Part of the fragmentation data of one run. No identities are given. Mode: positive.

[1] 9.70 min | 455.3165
mz,intensity
455.3153,100
453.3373,5
453.2722,8
452.1962,5
412.3225,5
406.2468,5
387.3654,5
379.3102,5
376.9388,5
348.0481,6
344.9991,5
342.3279,6
327.9626,6
277.7603,8
252.8863,5
203.1427,7
201.0858,6
200.8544,5
198.1137,5
187.0807,5
183.1220,5
167.8913,6
150.0909,6
141.8869,7
140.0767,8
116.9645,6
97.0667,6
64.8903,6

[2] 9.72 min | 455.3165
mz,intensity
455.3120,100
453.7898,8
453.7474,6
453.3272,11
452.5185,6
452.4765,7
452.3025,9
436.8526,6
426.8193,6
417.2603,6
413.2643,5
367.9254,7
366.3276,7
352.1973,6
348.1379,7
319.3986,7
253.0831,6
219.0058,7
198.1226,7
188.9942,10
178.1871,6
175.1135,6
172.1135,8
158.9596,6
146.1095,7
137.0432,6
137.0036,8

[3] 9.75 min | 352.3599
mz,intensity
352.3562,100
350.3467,5
350.1977,6
350.1679,6
338.8352,6
332.3166,6
324.8884,8
323.1402,6
310.3434,6
300.8251,7
295.2730,6
293.2835,12
257.9086,6
247.2422,6
223.2107,6
212.2025,5
191.0267,6
188.8407,7
177.1338,6
170.1502,6
163.1469,9
142.0997,6
129.1252,6
128.1072,5
111.1140,5
109.1050,6
107.0855,5
97.0667,8

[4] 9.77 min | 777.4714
mz,intensity
777.4633,100
775.4492,43
774.4094,4
663.4122,4
435.2209,7
434.2195,9
432.1997,8
426.2553,5
422.1536,4
415.1968,5
402.2307,5
400.0928,4
390.2301,6
366.2513,4
365.2877,4
341.0968,6
300.1384,7
296.3336,5
242.0594,4
188.0980,8
171.7974,5
157.1053,5
156.9931,5
153.0433,4
148.0739,8
137.8947,5
109.1029,5
90.9770,4

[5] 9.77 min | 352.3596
mz,intensity
352.3576,100
350.3391,7
350.2346,6
324.0816,6
313.2879,6
311.2860,8
295.2809,7
294.2884,7
293.2938,11
287.1624,6
274.1204,7
269.2719,9
245.1138,8
212.2025,9
197.0814,6
191.1779,8
177.0224,6
156.1588,8
156.1371,14
142.1216,7
141.9793,6
125.0018,7
111.1179,7
98.9839,8

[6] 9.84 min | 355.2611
mz,intensity
355.2586,100
353.3528,7
353.2183,8
352.4183,8
352.3645,9
350.8882,8
337.3578,8
311.3024,8
295.2878,7
293.2718,8
287.1600,9
276.2753,8
215.0218,7
196.1724,7
192.1816,8
180.1882,8
178.0759,7
172.9844,7
165.0953,7
163.1474,7
161.0872,7
152.0594,7
148.1060,7
139.1155,7
120.0458,7
113.0803,7
99.0299,10
82.9559,9

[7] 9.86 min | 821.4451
mz,intensity
821.4365,100
819.5732,8
819.4539,9
818.4819,8
804.5084,7
778.5456,9
478.1869,9
466.5397,9
447.2280,8
446.2152,11
434.1916,6
432.1971,15
414.2486,7
413.2235,8
412.2313,14
398.2072,10
389.2323,7
382.2188,8
380.2607,10
368.2112,8
366.2445,19
352.2215,7
300.1419,9
259.1132,7
241.1476,6
200.1021,7
181.0435,7
148.0755,6

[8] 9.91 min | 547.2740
mz,intensity
547.2713,100
545.4832,8
545.4413,9
545.3530,9
519.2716,15
506.0809,7
504.2509,7
501.2195,7
489.2232,7
488.2280,7
487.2451,9
476.2183,9
475.2126,7
474.1909,9
473.1943,7
461.1985,10
459.2560,7
442.3304,7
387.3105,7
321.2088,7
242.1893,7
216.1665,7
209.1289,7
193.1201,7
174.1059,6
165.0998,7
153.0704,7
151.0531,7

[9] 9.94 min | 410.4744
mz,intensity
410.4704,100
408.3802,6
408.3141,7
408.2234,7
401.3005,9
392.2264,7
376.2209,6
370.2268,7
301.1326,15
294.1352,6
293.2280,6
277.0281,7
254.9893,8
237.8710,8
231.1721,6
223.1514,7
214.2544,8
203.1742,8
193.2006,8
192.1067,7
189.0159,8
175.1160,6
173.1306,7
141.0065,6
122.1040,7
121.0594,6
109.1009,7
56.0841,7

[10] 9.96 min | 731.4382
mz,intensity
731.4369,100
729.4323,11
728.4772,9
727.4498,10
715.4214,8
714.4186,12
713.4150,22
706.5940,9
564.3546,8
430.9197,9
425.3070,8
413.2648,9
394.3025,14
393.2975,83
382.2863,8
371.1577,9
359.2235,9
354.1530,9
353.1562,41
337.1193,8
335.1642,10
293.1324,8
277.1836,8
194.1161,8
193.1146,13
172.1185,9
158.1324,8
121.9544,10

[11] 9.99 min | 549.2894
mz,intensity
549.2839,100
547.2695,80
546.3813,16
521.2866,17
520.2274,14
505.2571,11
504.2442,17
489.2288,12
487.2436,17
476.2277,12
462.2349,10
451.3766,12
448.2362,10
447.2134,21
435.2538,28
433.1920,13
413.2578,11
361.1909,10
357.2454,11
305.1307,11
279.2027,10
209.1230,10
203.1442,12
194.8052,10
158.9140,11
121.1052,10
107.0833,10
105.0692,12

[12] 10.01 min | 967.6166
mz,intensity
967.6092,10
965.5270,10
945.7077,8
920.4910,8
897.5132,10
576.2826,9
575.3227,8
496.5674,21
496.3829,8
496.2953,22
495.5668,43
495.2983,47
494.5677,100
466.1833,10
459.3290,9
449.1449,8
436.4890,9
434.3347,8
429.2140,10
407.2214,8
401.2593,9
359.2037,9
338.3217,8
305.1720,9
294.2127,9
284.7017,9
106.9493,8
99.1165,9

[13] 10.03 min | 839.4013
mz,intensity
839.3945,84
837.5326,8
837.4604,6
837.3397,7
836.4913,6
447.3210,5
432.1949,19
431.1919,14
400.1716,6
398.2095,20
367.2393,16
366.2418,100
336.2313,12
313.1755,6
282.1796,7
268.1638,7
259.0858,6
254.1474,9
231.8591,6
226.9474,9
213.1572,6
188.1022,14
185.0581,7
165.1228,6
148.0760,6
141.0677,6
139.0680,5
99.0374,6

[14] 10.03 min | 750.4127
mz,intensity
748.4592,5
747.4568,5
713.3804,13
712.7432,5
712.3805,16
711.3776,51
710.3771,48
709.3783,100
695.3530,7
694.3389,7
693.3483,10
685.5307,5
680.1607,4
654.6242,5
600.4339,5
547.3824,5
472.2202,6
463.6906,5
413.2820,7
401.2360,5
400.2198,7
324.2104,4
284.8298,5
283.7828,5
226.9509,7
166.0855,5
143.0579,4
121.0636,4

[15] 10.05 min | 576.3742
mz,intensity
576.3690,100
574.5187,2
574.4090,4
574.2940,3
573.3941,4
540.3288,2
503.2504,4
501.3782,2
477.3069,2
452.2307,2
450.7929,2
421.2374,2
403.2516,2
388.2581,4
387.2527,15
367.2307,2
363.2372,3
362.2400,5
361.2345,32
326.1823,3
322.0216,2
261.2242,2
259.1504,2
216.1400,4
212.1071,2
210.0946,4
192.8771,2
108.0743,2

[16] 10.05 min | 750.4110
mz,intensity
750.4097,7
748.4526,4
747.4543,5
713.4568,5
713.3896,5
712.3824,20
711.4764,5
711.3790,65
710.3853,51
709.3764,100
709.0090,3
708.8395,3
695.3625,3
695.3173,5
693.3410,5
653.3662,3
497.3217,5
494.5475,3
367.2665,3
314.1031,3
311.1402,3
263.1481,3
203.1062,3
184.0392,3
171.1149,3
148.0500,4
143.0868,3
132.0431,3

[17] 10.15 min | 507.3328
mz,intensity
507.3302,100
505.3487,18
505.3344,14
505.2915,11
504.5232,16
504.4871,12
482.3716,10
468.3343,18
467.3446,18
465.3033,10
464.4922,10
421.2527,10
418.1336,10
412.1404,12
371.1687,15
370.3180,12
369.1852,10
357.1362,11
306.8936,13
256.2743,10
221.7884,10
213.1600,10
189.1606,10
186.8927,10
171.1197,11
171.0285,11
166.0883,10
151.0040,9

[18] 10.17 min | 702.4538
mz,intensity
702.4506,68
700.4371,100
699.5210,10
699.4429,20
455.2401,15
430.9142,33
426.2103,9
400.2245,18
399.2063,17
398.2117,34
396.0666,9
377.2413,10
376.2285,26
372.2321,13
358.2189,13
352.2113,9
284.3130,9
270.1803,14
269.1800,15
226.9492,22
169.1020,9
167.1417,9
166.0705,17
162.1367,9
158.9618,12
149.0394,12
140.0506,13
44.9952,9

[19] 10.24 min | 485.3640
mz,intensity
485.3582,100
483.3769,6
483.3356,4
482.5463,6
482.5125,12
470.3831,4
447.3296,4
442.5271,5
438.1212,4
383.8635,5
372.0974,4
349.2297,5
345.7535,4
340.9998,4
332.8208,4
318.1436,4
291.0674,5
270.1248,5
254.1443,5
250.2095,4
234.9178,4
203.1909,4
195.9849,4
181.0996,4
149.1366,5
145.9889,4
145.0960,5
59.9538,4

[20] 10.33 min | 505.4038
mz,intensity
505.3983,100
503.4952,28
502.4955,24
502.3511,19
487.3673,11
487.3321,15
456.8459,10
447.0850,12
439.1420,12
375.2118,23
371.1549,14
341.2090,10
320.8659,11
319.1461,11
309.3095,10
281.1468,11
276.1569,12
270.3143,14
250.1243,9
234.1252,12
231.0777,10
207.8728,9
173.1354,11
160.1154,9
154.0666,9
133.1015,10
128.9531,11
102.9109,11

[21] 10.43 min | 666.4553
mz,intensity
666.4514,83
664.7289,13
664.4500,34
664.4084,49
663.4059,67
611.0818,12
605.3849,12
603.3789,12
563.1623,13
446.2711,12
422.0573,11
416.2368,11
413.2292,28
412.2297,100
410.1948,12
390.2442,16
362.9210,25
242.1653,11
238.9120,11
223.9601,11
217.1270,12
209.1429,12
181.1020,15
173.0986,11
143.0839,12
138.0417,12
135.8687,11
99.0273,12

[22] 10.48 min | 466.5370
mz,intensity
466.5337,100
464.3561,7
462.4268,6
457.2245,5
443.1506,4
436.7679,6
427.3690,5
407.4827,6
396.0500,6
385.6784,5
365.0020,7
327.2632,5
322.9607,6
299.1939,5
271.8904,8
242.2846,8
242.1902,5
226.9515,6
219.0993,5
214.2597,4
204.0341,5
197.8082,6
187.1594,5
147.1187,5
144.0760,6
134.0814,5
129.0661,5
124.1109,7

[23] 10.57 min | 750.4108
mz,intensity
748.5646,11
748.4893,9
747.4875,12
731.4799,7
713.3973,7
712.3839,18
711.3770,54
710.3847,41
709.3795,100
695.3143,6
693.3508,6
685.5303,7
617.5617,7
532.2779,6
521.2696,6
503.3060,6
495.5869,7
490.2339,6
436.9987,6
418.3022,7
403.3011,6
398.1220,6
385.1996,6
319.2034,7
304.1210,6
226.9482,15
184.8909,10
123.1220,6

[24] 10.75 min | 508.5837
mz,intensity
508.5767,100
506.5607,8
506.4591,8
506.2764,6
505.4090,10
441.3042,6
405.3556,7
348.9684,8
347.2863,6
344.1889,7
330.3048,6
317.9971,6
317.7700,9
317.2239,7
302.1475,6
291.1175,6
286.3156,6
273.1812,6
271.3160,7
257.2560,6
240.1708,6
230.0829,10
222.1467,6
204.0793,6
165.1275,6
155.1081,7
125.0904,6
48.9388,6

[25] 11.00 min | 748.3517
mz,intensity
748.3457,100
746.5458,31
745.5526,18
745.4697,21
744.5137,13
730.5185,11
712.3758,17
711.3894,28
710.3892,20
709.3824,38
628.2507,11
626.2534,16
625.2535,13
613.4719,13
602.2830,18
539.2368,21
538.2164,12
528.2195,15
528.1851,11
508.5769,16
496.2495,12
488.3297,13
452.1743,17
447.2184,14
420.1706,14
390.2569,11
287.1989,13
173.0986,12

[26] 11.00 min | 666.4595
mz,intensity
666.4500,46
664.4847,21
664.3737,12
663.4704,25
412.2288,100
399.2208,11
398.2670,13
390.2408,25
382.1998,12
378.2144,11
372.2397,15
362.9241,12
360.2016,11
346.1491,12
341.2493,14
303.1624,13
294.9404,12
283.2630,11
279.1247,18
252.0668,12
227.1704,12
226.9555,13
225.1096,12
170.0616,11
167.0694,11
152.0598,11
140.0529,12
93.0719,13

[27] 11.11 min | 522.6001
mz,intensity
522.5961,100
520.8353,2
520.5804,5
520.4337,2
520.3096,2
519.3065,2
517.2767,2
490.3025,2
486.4541,2
479.7657,2
466.0034,2
452.3610,2
387.7334,2
375.3753,2
335.2769,2
297.1758,4
270.3166,7
266.1359,2
250.1213,2
239.2477,2
230.2436,2
224.1183,2
189.1688,2
184.8971,2
148.1053,2
131.0841,2
123.0866,2
111.0761,2

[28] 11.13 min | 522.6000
mz,intensity
522.5955,100
520.7834,3
520.5677,4
520.4219,3
520.2976,2
519.8003,3
519.3464,2
515.1144,2
477.2920,2
473.3132,2
386.8475,2
334.2485,2
317.8589,2
295.1688,2
270.3205,4
257.2210,2
250.1303,2
243.1883,2
214.7579,2
200.1578,2
184.8906,2
178.1651,2
173.1325,2
167.9192,2
142.0881,2
135.0023,2
132.0815,2
81.8731,2

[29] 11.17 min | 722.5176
mz,intensity
722.5070,9
720.4868,3
720.3760,4
719.5157,3
718.4683,4
685.4337,4
657.4460,3
606.2753,16
605.2739,100
605.1500,3
574.2476,8
573.2473,33
546.2549,11
545.2536,65
529.2581,4
513.2271,4
459.2088,8
450.4026,3
446.2560,3
432.9121,3
391.2398,6
390.2454,6
358.2116,3
352.3752,3
277.1464,3
169.9162,3
133.8325,3
119.0808,4

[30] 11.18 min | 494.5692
mz,intensity
494.5642,100
492.5540,2
492.4534,1
492.3892,1
491.4356,1
486.2083,1
426.8840,1
399.7344,1
397.4893,1
393.8749,1
376.3708,1
282.2058,2
279.8640,1
271.3068,2
271.0971,2
270.3127,2
257.0237,1
253.9665,1
243.2818,1
242.2842,2
240.1790,3
216.0640,1
191.1723,1
158.9581,2
140.9188,2
124.0733,2
105.0785,2
73.9854,2

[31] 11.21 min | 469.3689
mz,intensity
469.3644,100
467.5374,48
467.3419,3
466.5343,44
466.3192,4
442.2631,3
429.0042,3
415.6629,3
412.7224,4
401.1561,3
398.8752,3
390.4460,4
389.2082,5
356.3430,3
303.2492,3
297.9045,3
284.8162,4
242.2368,3
240.2892,3
240.2677,3
239.2415,3
219.2762,3
203.0943,3
172.1194,7
135.1228,3
121.0285,3
116.0525,4
112.0852,3

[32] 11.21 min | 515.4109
mz,intensity
515.4087,73
513.3918,100
512.7870,7
448.3569,6
381.1542,5
362.2014,6
328.1713,5
311.9317,10
305.2418,6
297.9251,5
280.2299,6
277.9624,5
270.1181,7
261.1850,5
239.0884,6
238.1115,6
237.1089,20
236.0973,12
235.0922,53
230.1571,7
224.1539,6
194.1252,8
193.1222,11
172.1130,5
161.1269,5
147.0270,7
123.8606,8
113.1539,6

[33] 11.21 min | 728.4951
mz,intensity
728.4929,88
726.5437,17
726.5059,13
726.4235,13
726.3616,14
725.4893,18
724.5303,16
686.4351,24
685.4572,14
658.4385,15
657.4504,22
607.2800,13
606.2701,49
605.2737,100
574.2542,17
573.2460,21
558.3719,18
546.2612,24
545.2510,73
426.2110,12
398.2157,17
375.2248,13
374.2053,16
371.1533,12
346.2180,16
342.2061,14
226.9472,13
121.1029,17

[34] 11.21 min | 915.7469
mz,intensity
913.5692,9
912.5947,9
763.6177,7
715.4872,7
662.5404,7
646.6335,6
581.2386,7
540.2396,11
472.3855,6
471.3672,9
470.3682,41
469.3652,100
442.8576,7
400.3114,7
390.2533,7
390.1747,7
384.2650,7
372.0818,7
353.2279,7
339.6741,8
321.1465,6
320.8576,6
282.8714,8
270.9823,7
187.7753,8
175.1551,8
158.9641,8
149.0417,7

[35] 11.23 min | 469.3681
mz,intensity
469.3676,100
467.5359,57
467.3666,5
467.2939,10
466.5369,68
466.4130,4
465.9231,5
462.9294,5
450.4510,5
443.8689,5
402.2702,5
400.8624,5
398.9361,4
397.2921,4
396.1346,6
354.2621,5
352.7878,5
321.0084,6
300.2287,5
270.2727,4
268.0231,6
253.2351,5
242.2654,4
221.9521,5
172.1168,10
168.1109,5
160.0731,6
141.0728,5

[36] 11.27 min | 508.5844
mz,intensity
508.5808,100
506.5786,4
506.4727,4
506.3961,8
505.3987,7
477.9667,4
466.5035,5
465.1314,5
439.1483,4
422.8062,5
371.1401,4
361.2324,4
337.7072,4
315.7163,3
284.3260,3
282.3160,5
257.3012,4
257.1448,4
256.3011,6
256.2626,7
240.1689,4
230.0821,5
216.9102,4
215.9205,5
215.1253,4
117.0678,4
113.1327,3
76.9870,4

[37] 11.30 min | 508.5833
mz,intensity
508.5762,100
506.5544,4
505.3955,4
504.1775,4
471.3656,5
444.8181,6
431.7274,4
403.7097,4
373.2252,5
363.7698,4
340.3481,4
319.6668,5
294.1914,4
284.3216,4
284.1806,4
277.7954,4
271.3188,4
270.3149,6
257.2606,4
256.2918,4
254.7876,4
234.1243,4
221.1182,4
197.1168,10
143.0954,4
142.0854,4
141.0387,4
109.0961,4

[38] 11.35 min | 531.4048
mz,intensity
529.5471,16
529.4371,25
529.3726,30
528.4043,22
523.3369,12
500.3080,13
464.8997,13
463.4076,18
444.3582,12
398.3613,12
370.6818,12
362.9338,20
352.3470,25
344.2487,12
276.1073,12
266.1650,11
256.2647,13
254.1043,11
253.1049,50
252.1207,11
247.1650,12
226.9502,24
209.1150,37
207.8987,12
195.0914,11
191.1053,100
175.9541,13
133.1015,13

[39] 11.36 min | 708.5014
mz,intensity
708.4910,32
706.4810,100
705.9369,6
705.5842,8
705.4814,13
672.2009,6
588.4098,6
494.5655,8
466.5269,6
390.2481,11
379.8885,6
378.2320,7
376.2286,13
366.2415,11
360.2509,7
353.2503,7
343.2524,8
337.1255,7
277.2130,6
274.1596,6
186.0095,6
178.0671,6
174.1451,7
174.0899,6
152.0501,10
150.0980,6
146.0946,6
116.0557,6

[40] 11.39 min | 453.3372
mz,intensity
453.3358,100
451.3771,5
437.2318,5
434.4480,5
413.2702,8
412.3200,5
411.3224,5
385.3013,5
385.2154,5
385.1763,9
351.9551,5
342.9738,6
342.1635,5
335.2263,5
282.3140,5
260.9932,6
260.9257,5
251.1369,5
229.0984,5
212.1655,6
203.9129,8
189.0380,5
188.9822,5
188.0484,11
187.0392,44
172.1164,5
157.1209,6
148.1253,6

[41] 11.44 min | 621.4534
mz,intensity
621.4474,100
619.5051,10
619.4435,7
618.7275,5
618.4922,11
609.9471,5
605.4869,5
522.4045,5
487.8117,6
470.3469,5
469.3519,7
468.3540,15
390.2512,7
372.1589,5
367.2264,5
358.9932,5
341.1218,6
340.3571,5
335.6954,5
311.2963,5
292.2027,6
247.1684,6
191.1004,10
185.0663,5
176.0817,16
173.0816,5
163.1468,9
147.0441,7

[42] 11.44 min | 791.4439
mz,intensity
791.4344,100
789.5259,15
788.4849,11
772.5152,9
760.4168,10
732.4236,13
731.4069,24
728.8048,10
703.3983,16
651.8930,10
644.3679,17
643.3632,12
593.2868,12
575.2759,17
551.3945,9
547.2664,11
534.2709,11
533.2651,14
492.6898,9
425.2369,11
366.1974,9
343.2329,14
320.8615,12
226.9585,27
225.9243,9
158.8564,10
151.0824,10
123.0050,12

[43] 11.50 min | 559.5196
mz,intensity
559.5128,100
557.5431,8
557.4083,8
556.4660,6
556.4383,7
543.4440,9
521.8816,7
515.8522,7
494.1753,9
485.2612,9
387.0403,8
371.9823,10
368.2263,9
360.2122,8
338.3333,10
322.2391,7
311.1187,9
306.1991,8
286.9870,8
233.1034,9
226.9563,7
216.9227,9
208.0769,8
184.8876,9
159.1149,9
158.9632,8
122.9785,8

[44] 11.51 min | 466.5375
mz,intensity
466.5341,100
464.5026,3
463.3817,6
450.4113,5
447.3341,4
446.4371,4
435.1389,5
427.3700,6
406.3145,5
357.1511,4
347.3351,5
342.2722,5
319.1912,5
242.2769,7
241.1661,6
226.9545,4
212.2195,5
190.9246,5
185.1283,4
51.9380,5

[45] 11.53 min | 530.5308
mz,intensity
530.5269,100
528.5446,6
528.4202,6
527.4194,4
523.8343,3
446.1775,4
431.6761,3
419.3521,3
403.8799,3
351.7899,4
346.2352,4
299.1873,3
296.1418,4
255.2308,3
255.2054,3
253.1100,5
251.1667,4
249.1343,4
242.9409,3
239.0542,3
226.9517,8
209.1003,4
191.1027,6
166.0603,3
162.1190,3
158.9662,4
146.1285,3
90.9763,4

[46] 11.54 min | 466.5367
mz,intensity
466.5326,100
464.5234,6
464.4373,4
464.4030,4
464.2791,4
464.2228,3
448.4884,3
443.9186,4
399.8544,4
396.2688,5
371.0275,3
311.9163,4
270.3247,4
264.1335,3
260.9282,4
243.9439,4
242.2929,3
228.9472,4
227.9515,4
227.2043,4
226.9535,7
214.2252,4
125.0286,4

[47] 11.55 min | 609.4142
mz,intensity
609.4122,100
607.5430,10
607.4559,12
607.4108,23
606.4565,14
606.3893,7
606.3330,7
604.8175,7
592.8836,7
590.0886,7
582.1521,7
539.9681,7
508.5433,9
478.7690,7
418.2852,7
383.9032,7
363.9316,7
333.1987,8
328.2354,7
327.2325,19
319.1673,6
317.2325,7
252.1214,8
154.0745,7
149.1049,6
149.0421,7
147.0708,7
140.0534,6

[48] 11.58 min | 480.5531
mz,intensity
478.5034,100
478.3127,55
443.3812,73
441.2841,89
431.1751,70
427.9824,71
423.1560,82
413.3249,95
411.8777,64
389.8169,79
380.1445,71
371.3987,77
286.7170,63
285.2933,93
283.7859,64
269.3009,73
242.2894,73
239.1122,80
230.0472,68
229.2781,73
228.2727,71
226.9456,88
219.2084,68
206.8755,66
179.0910,64
155.0811,80
123.0379,73
105.0663,82

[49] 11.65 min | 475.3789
mz,intensity
475.3786,100
473.7971,4
473.4805,4
473.4617,4
473.4230,3
473.3491,4
473.2384,4
473.1178,3
465.2585,4
458.3684,4
455.3987,4
446.3261,4
387.3279,4
372.1797,4
355.2525,4
314.7816,5
275.1638,4
271.9708,5
224.1194,5
204.0580,4
202.9961,5
200.9286,4
173.0970,4
159.8042,6
133.0701,4
132.0687,4
105.0566,4
62.0792,6

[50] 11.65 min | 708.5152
mz,intensity
708.5145,100
706.5098,14
706.4738,20
705.4913,11
704.5138,11
665.4540,27
664.4597,32
663.5278,12
663.4563,62
608.3958,14
607.3881,13
552.3291,36
551.3329,36
497.2925,21
496.2748,27
495.2698,54
458.2661,11
439.2034,16
432.2170,21
431.3701,12
376.2369,15
337.2338,14
309.1642,13
269.1805,22
257.1366,12
215.1766,17
161.1000,11
158.9650,24

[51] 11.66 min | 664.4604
mz,intensity
664.4528,69
662.5109,46
662.4308,18
661.4979,21
661.4385,27
660.4987,18
607.3931,41
551.3469,40
496.2648,44
495.2706,94
471.3656,15
440.2085,17
439.2012,100
435.1398,20
430.9173,33
413.2705,16
412.2295,16
391.2514,25
384.1387,21
383.1462,39
365.2246,17
362.9379,22
359.2248,19
327.0801,15
326.1859,28
203.1096,19
136.0630,18
117.0749,16

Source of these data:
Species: Cyanobacteria
Acquired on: maXis
Method: maXis instrument
Study: Cyanobacterial collection Plate31
